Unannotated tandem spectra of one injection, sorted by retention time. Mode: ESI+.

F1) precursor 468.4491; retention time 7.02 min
x=116.0518 y=4; x=163.0574 y=5; x=172.1219 y=7; x=252.1224 y=5; x=311.2941 y=59; x=312.3032 y=12; x=328.3193 y=16; x=329.3311 y=5; x=368.3488 y=100; x=369.3480 y=16.

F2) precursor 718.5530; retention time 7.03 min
x=85.1034 y=5; x=95.0881 y=4; x=96.0851 y=7; x=109.1070 y=7; x=119.0857 y=6; x=159.1016 y=5; x=175.1320 y=5; x=209.1873 y=6; x=239.2350 y=9; x=245.0675 y=9; x=257.2697 y=10; x=265.2481 y=9; x=266.2518 y=5; x=282.2800 y=6; x=308.2979 y=5; x=311.3333 y=7; x=313.2686 y=11; x=314.2756 y=7; x=330.2831 y=5; x=333.9772 y=10; x=339.2916 y=12; x=360.3139 y=4; x=431.3484 y=5; x=432.3286 y=8; x=441.4147 y=6; x=454.2967 y=4; x=518.3173 y=5; x=561.1348 y=4; x=576.5038 y=8; x=577.5143 y=100; x=578.5185 y=27; x=579.5161 y=17; x=679.4274 y=4.

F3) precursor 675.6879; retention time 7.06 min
x=100.0746 y=5; x=135.1180 y=7; x=142.1238 y=5; x=149.1308 y=5; x=179.1791 y=5; x=198.1846 y=4; x=221.2209 y=4; x=240.2295 y=6; x=254.2496 y=7; x=261.1597 y=6; x=282.2757 y=4; x=303.3024 y=22; x=321.3125 y=39; x=322.3121 y=5; x=338.3408 y=100; x=339.3409 y=20; x=340.3448 y=4.

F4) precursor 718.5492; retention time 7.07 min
x=84.0777 y=5; x=97.0939 y=4; x=99.1204 y=4; x=109.1006 y=6; x=151.1438 y=6; x=223.1592 y=6; x=239.2407 y=9; x=282.2825 y=9; x=284.2918 y=6; x=308.2963 y=5; x=309.2679 y=6; x=313.2791 y=5; x=317.2212 y=4; x=360.3267 y=4; x=370.4148 y=5; x=385.2449 y=4; x=420.2745 y=5; x=465.4377 y=8; x=506.8027 y=4; x=571.6027 y=6; x=577.5132 y=100; x=578.5206 y=30; x=579.5142 y=12; x=687.6445 y=4.

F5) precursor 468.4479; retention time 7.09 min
x=95.0820 y=5; x=102.0888 y=8; x=116.0519 y=6; x=124.1112 y=5; x=128.1051 y=4; x=172.1008 y=5; x=211.1744 y=5; x=311.2924 y=48; x=312.2997 y=11; x=313.3011 y=4; x=328.3226 y=15; x=329.3344 y=11; x=345.6925 y=4; x=368.3480 y=100; x=369.3499 y=17; x=413.3771 y=8; x=465.3609 y=5; x=468.4409 y=22.

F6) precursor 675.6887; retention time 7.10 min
x=81.0718 y=6; x=100.0745 y=12; x=111.1132 y=5; x=125.0991 y=6; x=128.0979 y=6; x=139.1025 y=6; x=142.1182 y=4; x=153.1211 y=6; x=154.1640 y=6; x=155.1469 y=4; x=163.1422 y=7; x=184.1705 y=8; x=193.1969 y=5; x=195.2133 y=4; x=234.1754 y=5; x=237.2286 y=10; x=240.2423 y=4; x=254.2443 y=11; x=265.2611 y=4; x=266.2778 y=4; x=268.2587 y=10; x=269.2559 y=5; x=288.1847 y=9; x=303.3113 y=7; x=304.3107 y=4; x=321.3105 y=30; x=322.3069 y=11; x=323.3169 y=6; x=338.3411 y=100; x=338.7356 y=5; x=339.1835 y=6; x=339.3446 y=13; x=340.3427 y=4; x=407.3857 y=4; x=469.3511 y=5; x=601.1272 y=6.

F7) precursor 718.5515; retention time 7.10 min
x=83.0849 y=13; x=85.1036 y=13; x=95.0820 y=5; x=97.1001 y=9; x=135.1171 y=6; x=155.1866 y=9; x=198.1812 y=9; x=222.0084 y=6; x=239.2369 y=19; x=265.2595 y=4; x=273.1079 y=6; x=274.1944 y=6; x=282.2757 y=12; x=283.2973 y=10; x=288.1891 y=7; x=308.2933 y=7; x=321.2755 y=9; x=340.2859 y=10; x=366.3041 y=6; x=381.3388 y=6; x=384.0696 y=10; x=385.2433 y=21; x=456.8824 y=9; x=488.3196 y=8; x=577.5122 y=100; x=578.5229 y=58; x=579.5388 y=12; x=580.5062 y=8; x=627.4613 y=6.

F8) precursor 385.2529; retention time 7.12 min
x=102.0113 y=22; x=118.9725 y=6; x=160.9941 y=43; x=273.1201 y=100; x=274.1213 y=13; x=275.1143 y=7.

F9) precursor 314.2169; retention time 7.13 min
x=104.0475 y=34; x=133.0580 y=40; x=146.0550 y=33; x=175.0613 y=100; x=176.0701 y=27; x=186.0477 y=32; x=188.0707 y=22; x=189.0819 y=25; x=202.0808 y=31; x=227.0997 y=23; x=244.1312 y=24; x=296.2043 y=25; x=312.1968 y=36; x=312.3219 y=70.

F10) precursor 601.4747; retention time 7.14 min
x=207.0546 y=87; x=260.1567 y=91; x=261.1661 y=50; x=270.1882 y=94; x=288.1960 y=94; x=289.1815 y=59; x=385.2704 y=62; x=530.6980 y=100; x=559.4617 y=78.

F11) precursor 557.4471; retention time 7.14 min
x=203.1839 y=88; x=219.1875 y=75; x=227.1958 y=50; x=272.1615 y=65; x=385.2454 y=65; x=458.3012 y=67; x=513.3389 y=48; x=515.4496 y=65; x=517.4486 y=88; x=554.9178 y=100; x=555.4736 y=52.

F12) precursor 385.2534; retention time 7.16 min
x=102.0112 y=22; x=118.9721 y=7; x=160.9941 y=53; x=273.1201 y=100; x=274.1222 y=10; x=275.1135 y=5.

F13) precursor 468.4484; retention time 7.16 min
x=85.0627 y=5; x=102.0908 y=11; x=109.1009 y=5; x=111.1140 y=7; x=120.0970 y=6; x=128.1055 y=5; x=129.1248 y=5; x=166.1740 y=6; x=169.2032 y=4; x=172.1095 y=9; x=182.2127 y=5; x=184.1711 y=5; x=199.1432 y=5; x=261.1913 y=5; x=311.2912 y=97; x=312.2956 y=23; x=328.3194 y=21; x=329.3217 y=6; x=368.1130 y=4; x=368.3500 y=100; x=369.3499 y=41; x=413.3654 y=4; x=443.3607 y=5; x=465.3869 y=4.

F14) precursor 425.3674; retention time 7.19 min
x=116.0587 y=5; x=197.1415 y=10; x=201.1623 y=5; x=249.2161 y=5; x=295.2061 y=8; x=311.2885 y=6; x=336.2060 y=6; x=351.2290 y=9; x=365.2497 y=5; x=368.3439 y=6; x=377.2418 y=8; x=379.3867 y=6; x=391.2478 y=9; x=407.2938 y=12; x=408.3019 y=11; x=421.2545 y=7; x=423.3224 y=100.

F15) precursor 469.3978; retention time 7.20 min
x=102.0866 y=5; x=116.0518 y=4; x=123.1189 y=5; x=128.1050 y=5; x=169.0367 y=5; x=172.1132 y=9; x=208.0734 y=4; x=243.1456 y=6; x=270.2294 y=5; x=274.3314 y=6; x=311.2947 y=39; x=312.2975 y=11; x=328.3185 y=15; x=368.3505 y=100; x=368.7233 y=4; x=369.3509 y=22; x=412.3665 y=6; x=413.2212 y=4; x=419.4380 y=5; x=467.3792 y=5.

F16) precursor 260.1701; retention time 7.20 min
x=89.0405 y=10; x=119.0719 y=7; x=132.0816 y=8; x=146.0590 y=38; x=147.0707 y=13; x=174.0540 y=9; x=175.0621 y=100; x=186.0609 y=12; x=188.0714 y=26; x=189.0726 y=9; x=200.0699 y=7; x=258.1526 y=11.

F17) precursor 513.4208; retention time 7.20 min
x=118.9815 y=65; x=172.1169 y=100; x=311.2660 y=42; x=458.3000 y=47; x=468.3431 y=33; x=510.3389 y=32; x=511.3550 y=42.

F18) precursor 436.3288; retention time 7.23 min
x=148.9925 y=6; x=160.0759 y=5; x=324.1972 y=6; x=351.2298 y=7; x=364.2179 y=13; x=365.2252 y=7; x=380.2541 y=100; x=381.2637 y=19; x=382.2568 y=5; x=406.2676 y=7; x=407.2694 y=7; x=411.2249 y=5; x=420.2872 y=24; x=421.2934 y=14.

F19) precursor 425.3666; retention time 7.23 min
x=407.2960 y=13; x=408.2925 y=6; x=423.3210 y=100.

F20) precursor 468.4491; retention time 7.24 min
x=85.0682 y=13; x=116.0518 y=8; x=197.1504 y=12; x=208.1285 y=12; x=257.2187 y=14; x=267.2721 y=10; x=280.1093 y=8; x=311.2960 y=76; x=328.3199 y=9; x=329.2922 y=5; x=366.3159 y=12; x=368.3423 y=100; x=369.3515 y=18; x=399.2311 y=10; x=426.3457 y=10.

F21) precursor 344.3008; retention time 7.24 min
x=121.0483 y=8; x=174.1297 y=9; x=196.0779 y=14; x=200.1059 y=16; x=216.1531 y=7; x=228.0126 y=10; x=230.1585 y=17; x=244.1604 y=19; x=258.1805 y=9; x=260.1918 y=8; x=287.2211 y=8; x=293.8823 y=10; x=305.2117 y=8; x=313.2257 y=8; x=314.2423 y=21; x=328.2591 y=100; x=329.2620 y=58; x=330.2601 y=21; x=342.2246 y=10.

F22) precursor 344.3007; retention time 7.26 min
x=121.0978 y=6; x=188.1016 y=4; x=202.1133 y=5; x=216.1314 y=6; x=230.1529 y=15; x=245.1803 y=9; x=246.1816 y=6; x=314.2469 y=12; x=328.2620 y=100; x=329.2661 y=38; x=330.2736 y=14.

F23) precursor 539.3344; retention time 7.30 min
x=274.1910 y=5; x=421.2317 y=5; x=441.2160 y=15; x=441.7533 y=4; x=497.2786 y=100; x=498.2810 y=17; x=537.3983 y=5.

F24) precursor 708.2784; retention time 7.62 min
x=271.0751 y=4; x=285.0777 y=4; x=299.0227 y=16; x=300.0324 y=6; x=301.0242 y=5; x=313.1933 y=4; x=317.0324 y=4; x=333.0565 y=11; x=383.0896 y=6; x=410.1062 y=4; x=411.1007 y=4; x=415.1407 y=4; x=417.1133 y=4; x=435.1114 y=7; x=461.0694 y=6; x=463.0382 y=6; x=477.1548 y=5; x=479.0782 y=4; x=539.0629 y=5; x=611.1610 y=7; x=651.2053 y=16; x=653.1967 y=13; x=655.4387 y=6; x=667.2346 y=100; x=668.2308 y=27; x=669.2302 y=36; x=670.2340 y=13; x=671.2248 y=4.

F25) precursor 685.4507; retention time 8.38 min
x=169.9733 y=51; x=424.2527 y=54; x=441.1975 y=78; x=497.2581 y=78; x=552.3029 y=78; x=553.3220 y=62; x=554.3420 y=62; x=609.3863 y=57; x=615.5384 y=51; x=678.6256 y=100; x=683.4579 y=38.

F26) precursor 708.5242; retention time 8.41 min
x=327.0745 y=8; x=328.0744 y=6; x=383.1339 y=10; x=384.1316 y=9; x=439.1975 y=35; x=440.2009 y=10; x=441.2140 y=8; x=465.7532 y=6; x=486.3209 y=7; x=495.2637 y=100; x=496.2760 y=27; x=497.2666 y=7; x=513.7131 y=7; x=536.4092 y=4; x=551.3217 y=69; x=552.3271 y=9; x=553.3317 y=6; x=565.7194 y=7; x=607.3868 y=75; x=608.3837 y=33; x=609.3977 y=13; x=663.4432 y=28; x=664.4484 y=13; x=705.4074 y=5.

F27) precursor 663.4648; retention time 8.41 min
x=251.0341 y=6; x=307.1077 y=10; x=308.2146 y=8; x=327.0807 y=8; x=328.0628 y=5; x=363.1660 y=5; x=383.1382 y=29; x=384.1316 y=4; x=390.0257 y=7; x=439.2018 y=54; x=440.2052 y=20; x=441.2274 y=4; x=495.2599 y=100; x=495.7099 y=5; x=496.2581 y=25; x=497.2532 y=9; x=532.9603 y=5; x=551.3233 y=97; x=552.3384 y=21; x=553.3408 y=6; x=607.3793 y=55; x=608.3866 y=21; x=609.3995 y=6; x=625.9446 y=4.

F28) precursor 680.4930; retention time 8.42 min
x=247.1976 y=5; x=251.0508 y=4; x=307.1139 y=4; x=363.1552 y=5; x=383.1354 y=4; x=384.1441 y=4; x=439.1986 y=52; x=440.2183 y=9; x=441.2020 y=5; x=495.2570 y=100; x=496.2648 y=17; x=497.2522 y=8; x=551.3237 y=56; x=552.3316 y=24; x=607.3857 y=60; x=608.3899 y=27; x=609.4005 y=5; x=663.4549 y=11; x=664.4587 y=12.

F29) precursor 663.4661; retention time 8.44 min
x=383.1352 y=26; x=384.1515 y=6; x=439.2026 y=46; x=440.2020 y=11; x=441.1980 y=4; x=495.2631 y=100; x=496.2681 y=25; x=551.3230 y=69; x=552.3295 y=18; x=607.3907 y=19; x=608.3891 y=17.

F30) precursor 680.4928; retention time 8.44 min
x=307.0967 y=5; x=383.1359 y=17; x=384.1375 y=7; x=439.2030 y=29; x=440.2017 y=14; x=495.2628 y=100; x=496.2665 y=30; x=551.3248 y=63; x=552.3303 y=27; x=607.3852 y=55; x=608.3959 y=20; x=609.3901 y=4; x=663.4572 y=16; x=664.4583 y=10; x=665.4525 y=5; x=680.4853 y=4.

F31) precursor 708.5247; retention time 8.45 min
x=144.0783 y=5; x=383.1345 y=11; x=395.1804 y=8; x=439.2005 y=45; x=440.2041 y=17; x=446.2646 y=10; x=495.2646 y=100; x=496.2699 y=35; x=497.2730 y=9; x=498.2593 y=4; x=551.3272 y=76; x=552.3366 y=28; x=553.3275 y=4; x=607.3914 y=50; x=608.3969 y=16; x=609.3981 y=5; x=662.4417 y=4; x=663.4556 y=30; x=664.4462 y=22.

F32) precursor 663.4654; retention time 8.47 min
x=251.0423 y=4; x=307.1071 y=9; x=327.0750 y=7; x=383.1402 y=30; x=384.1429 y=10; x=439.2021 y=42; x=440.2037 y=10; x=495.2638 y=100; x=496.2705 y=25; x=497.2684 y=10; x=551.3215 y=62; x=552.3353 y=25; x=607.3912 y=24; x=608.3936 y=11.

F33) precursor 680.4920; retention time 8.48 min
x=327.0688 y=7; x=383.1351 y=18; x=384.1359 y=4; x=439.2022 y=61; x=440.1974 y=16; x=495.2608 y=100; x=496.2672 y=28; x=497.2697 y=7; x=551.3275 y=59; x=552.3318 y=26; x=553.3328 y=5; x=607.3882 y=57; x=608.3928 y=17; x=663.4556 y=20; x=664.4584 y=6.

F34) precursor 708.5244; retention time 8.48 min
x=327.0727 y=6; x=363.1774 y=12; x=370.7724 y=6; x=383.1089 y=12; x=439.2061 y=41; x=440.1964 y=11; x=443.0395 y=5; x=495.2674 y=100; x=496.2664 y=27; x=497.2733 y=5; x=551.3276 y=93; x=552.3275 y=27; x=607.3856 y=77; x=608.3955 y=30; x=609.3899 y=8; x=663.4586 y=21; x=664.4561 y=18; x=665.4485 y=7; x=687.5139 y=7; x=705.4796 y=7.

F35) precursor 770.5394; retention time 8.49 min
x=108.0803 y=100; x=109.0744 y=10; x=111.0538 y=9; x=156.9792 y=8; x=164.0040 y=7; x=203.1573 y=6; x=495.2767 y=5; x=685.4722 y=6; x=686.4536 y=5; x=702.6719 y=10; x=710.3734 y=7; x=726.3926 y=5; x=727.3746 y=10; x=728.3656 y=7.

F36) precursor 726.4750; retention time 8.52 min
x=685.4354 y=100; x=686.4399 y=47; x=687.4380 y=11.

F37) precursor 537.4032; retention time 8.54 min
x=115.0180 y=41; x=143.0171 y=100; x=534.5100 y=39.

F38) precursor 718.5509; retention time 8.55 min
x=83.0817 y=5; x=85.0981 y=7; x=123.1197 y=6; x=135.1121 y=5; x=221.2315 y=6; x=239.2321 y=5; x=265.2494 y=10; x=266.2536 y=5; x=282.2799 y=10; x=308.3144 y=4; x=497.2791 y=5; x=574.5658 y=4; x=577.5116 y=100; x=578.5185 y=42; x=579.5241 y=4; x=580.5318 y=4; x=581.5695 y=5.

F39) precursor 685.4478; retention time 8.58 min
x=243.1375 y=33; x=302.8468 y=44; x=328.0816 y=34; x=329.0822 y=39; x=364.1870 y=36; x=384.1472 y=97; x=385.1411 y=43; x=385.2974 y=56; x=390.0917 y=31; x=439.1972 y=90; x=440.2071 y=95; x=441.2041 y=34; x=442.2491 y=33; x=495.2729 y=39; x=496.2682 y=49; x=497.2576 y=74; x=551.3300 y=44; x=552.3420 y=72; x=553.3328 y=97; x=596.2028 y=74; x=608.3950 y=61; x=609.3951 y=100; x=610.3989 y=39; x=648.7186 y=79; x=664.4567 y=31; x=665.4639 y=48; x=678.9015 y=49; x=682.7222 y=36.

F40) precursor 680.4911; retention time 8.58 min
x=251.0483 y=5; x=260.1631 y=6; x=364.1854 y=5; x=383.1351 y=56; x=384.1472 y=11; x=387.3521 y=5; x=401.4407 y=4; x=405.4865 y=6; x=439.1977 y=62; x=440.2107 y=15; x=495.2660 y=80; x=496.2753 y=35; x=497.2630 y=6; x=498.2753 y=5; x=504.5984 y=9; x=512.4610 y=5; x=551.3241 y=100; x=552.3359 y=33; x=553.3406 y=10; x=607.3907 y=75; x=608.3967 y=35; x=609.3883 y=7; x=662.5588 y=8; x=663.4485 y=38; x=664.4743 y=8.

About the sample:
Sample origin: Pseudomonas aeruginosa
Instrument: microTOF LC
Sample: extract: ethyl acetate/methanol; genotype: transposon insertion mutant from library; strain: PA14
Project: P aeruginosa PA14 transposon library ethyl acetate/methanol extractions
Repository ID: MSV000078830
